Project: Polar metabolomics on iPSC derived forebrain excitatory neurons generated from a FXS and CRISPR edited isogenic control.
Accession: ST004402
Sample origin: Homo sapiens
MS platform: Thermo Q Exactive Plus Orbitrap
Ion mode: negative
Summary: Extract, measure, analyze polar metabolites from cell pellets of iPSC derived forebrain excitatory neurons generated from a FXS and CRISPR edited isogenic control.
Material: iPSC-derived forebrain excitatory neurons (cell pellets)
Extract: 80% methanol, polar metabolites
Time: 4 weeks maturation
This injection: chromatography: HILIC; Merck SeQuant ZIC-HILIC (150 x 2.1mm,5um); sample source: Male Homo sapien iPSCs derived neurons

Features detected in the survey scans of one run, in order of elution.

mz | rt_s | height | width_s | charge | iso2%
169.051 | 568 | 6.2e4 | 35 | - | -
211.073 | 568 | 6.2e4 | 39 | - | -
182.046 | 568 | 5.7e4 | 15 | - | -
148.062 | 568 | 5.6e4 | 36 | - | -
140.045 | 568 | 5.6e4 | 28 | - | -
122.966 | 568 | 5.5e4 | 17 | - | -
162.030 | 568 | 5.0e4 | 38 | - | -
167.057 | 568 | 4.6e4 | 39 | - | -
176.046 | 568 | 4.6e4 | 23 | - | -
217.072 | 568 | 4.4e4 | 39 | - | -
98.035 | 568 | 4.3e4 | 41 | - | -
118.003 | 568 | 4.1e4 | 23 | - | -
222.915 | 568 | 4.1e4 | 16 | - | -
180.077 | 568 | 4.0e4 | 25 | - | -
84.019 | 568 | 4.0e4 | 13 | - | -
100.003 | 568 | 3.7e4 | 31 | - | -
196.935 | 568 | 3.7e4 | 13 | - | -
197.082 | 568 | 3.5e4 | 20 | - | -
218.104 | 568 | 3.5e4 | 12 | - | -
148.961 | 568 | 3.3e4 | 12 | - | -
227.105 | 568 | 3.2e4 | 10 | - | -
94.992 | 568 | 3.1e4 | 10 | - | -
173.008 | 569 | 1.7e5 | 15 | - | -
178.061 | 569 | 7.5e4 | 38 | - | -
149.035 | 569 | 5.3e4 | 16 | - | -
115.014 | 569 | 5.0e4 | 19 | - | -
212.057 | 569 | 4.4e4 | 32 | - | -
227.068 | 569 | 3.1e4 | 10 | - | -
278.013 | 571 | 9.2e4 | 7 | 1 | -
267.958 | 571 | 3.1e4 | 7 | - | -
409.060 | 572 | 1.4e5 | 6 | 1 | -
194.905 | 572 | 7.2e4 | 22 | - | -
201.986 | 572 | 6.1e4 | 7 | - | -
117.054 | 572 | 3.3e4 | 39 | - | -
129.038 | 572 | 3.2e4 | 7 | - | -
219.984 | 572 | 3.1e4 | 6 | - | -
356.037 | 574 | 1.7e5 | 6 | 1 | -
173.046 | 574 | 1.5e5 | 36 | - | -
190.073 | 574 | 1.2e5 | 39 | - | -
203.093 | 574 | 7.7e4 | 9 | - | -
174.078 | 574 | 7.3e4 | 9 | - | -
142.040 | 574 | 6.8e4 | 10 | - | -
200.057 | 574 | 6.6e4 | 36 | - | -
155.035 | 574 | 5.8e4 | 9 | - | -
229.084 | 574 | 5.6e4 | 22 | - | -
104.024 | 574 | 5.6e4 | 7 | - | -
199.073 | 574 | 5.4e4 | 9 | - | -
161.993 | 574 | 5.0e4 | 9 | - | -
108.044 | 574 | 4.9e4 | 13 | - | -
215.093 | 574 | 4.6e4 | 22 | - | -
180.077 | 574 | 4.5e4 | 6 | - | -
151.061 | 574 | 4.3e4 | 9 | - | -
218.068 | 574 | 4.3e4 | 7 | - | -
297.009 | 574 | 4.0e4 | 6 | - | -
147.055 | 574 | 4.0e4 | 20 | - | -
115.029 | 574 | 3.9e4 | 9 | - | -
235.962 | 574 | 3.5e4 | 6 | - | -
115.050 | 574 | 3.5e4 | 33 | - | -
180.004 | 574 | 3.4e4 | 6 | - | -
295.967 | 574 | 3.3e4 | 6 | - | -
303.013 | 575 | 2.1e5 | 6 | 1 | -
72.992 | 575 | 1.5e5 | 7 | - | -
145.013 | 575 | 8.3e4 | 12 | - | -
217.989 | 575 | 7.7e4 | 7 | - | -
444.032 | 575 | 5.1e4 | 4 | - | -
466.014 | 575 | 4.8e4 | 4 | - | -
158.126 | 575 | 3.3e4 | 22 | - | -
151.075 | 575 | 3.3e4 | 35 | - | -
83.012 | 575 | 3.0e4 | 28 | - | -
306.077 | 575 | 3.3e4 | 10 | - | -
85.028 | 576 | 2.2e5 | 45 | - | -
259.971 | 576 | 2.1e5 | 6 | - | -
281.031 | 576 | 1.9e5 | 7 | - | -
163.024 | 576 | 1.4e5 | 25 | - | -
157.013 | 576 | 1.1e5 | 10 | - | -
191.019 | 576 | 1.0e5 | 25 | - | -
400.990 | 576 | 9.3e4 | 4 | - | -
71.012 | 576 | 9.2e4 | 35 | - | -
312.994 | 576 | 6.7e4 | 6 | - | -
95.013 | 576 | 6.4e4 | 12 | - | -
379.929 | 576 | 4.2e4 | 7 | - | -
422.972 | 576 | 4.2e4 | 4 | - | -
165.040 | 576 | 3.6e4 | 45 | - | -
77.968 | 576 | 3.5e4 | 7 | - | -
394.068 | 577 | 1.9e5 | 6 | - | -
297.956 | 577 | 5.1e4 | 5 | - | -
261.029 | 578 | 9.2e4 | 6 | - | -
314.958 | 578 | 9.1e4 | 4 | - | -
134.071 | 578 | 7.6e4 | 10 | - | -
259.013 | 578 | 5.9e4 | 9 | - | -
110.043 | 578 | 5.2e4 | 39 | - | -
167.001 | 578 | 5.2e4 | 10 | - | -
411.024 | 578 | 5.0e4 | 4 | 1 | -
332.969 | 578 | 4.6e4 | 3 | - | -
137.046 | 578 | 4.3e4 | 9 | - | -
98.966 | 578 | 3.5e4 | 20 | - | -
229.012 | 578 | 1.3e5 | 9 | - | -
357.948 | 578 | 1.1e5 | 6 | - | -
298.998 | 579 | 1.0e5 | 4 | - | -
143.035 | 579 | 5.5e4 | 15 | - | -
